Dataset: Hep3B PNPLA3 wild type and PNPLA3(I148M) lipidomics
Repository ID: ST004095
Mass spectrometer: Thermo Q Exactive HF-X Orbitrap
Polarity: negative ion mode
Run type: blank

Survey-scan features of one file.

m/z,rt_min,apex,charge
229.090,7.94,1.1e4,-
231.087,7.96,1.0e4,-
462.880,7.97,6.4e3,-
862.595,7.99,1.1e4,-
235.085,7.99,7.6e3,-
1107.063,8.00,2.4e4,-
1213.046,8.02,1.8e4,-
761.604,8.02,1.2e4,-
257.140,8.02,1.1e4,-
414.956,8.02,1.0e4,-
302.832,8.02,9.3e3,-
346.968,8.02,6.5e3,-
488.893,8.03,1.3e4,-
266.862,8.03,1.0e4,-
1046.070,8.03,9.5e3,-
271.862,8.03,7.7e3,-
550.864,8.05,1.7e4,-
204.956,8.05,8.1e3,-
466.901,8.05,8.0e3,-
692.858,8.06,8.9e3,-
243.953,8.08,8.0e3,-
355.322,8.09,1.0e4,-
1223.030,8.09,9.2e3,-
440.419,8.11,1.1e4,-
404.931,8.11,1.0e4,-
315.116,8.11,1.0e4,-
271.192,8.13,1.2e4,-
400.909,8.13,1.2e4,-
230.910,8.13,9.7e3,-
274.977,8.14,1.5e4,-
468.897,8.14,1.4e4,-
280.055,8.14,1.3e4,-
842.632,8.14,1.2e4,-
499.157,8.14,8.6e3,-
398.372,8.16,1.2e4,-
1313.039,8.16,1.2e4,-
420.976,8.16,8.6e3,-
271.155,8.16,7.5e3,-
488.001,8.16,7.2e3,-
367.907,8.17,1.3e4,-
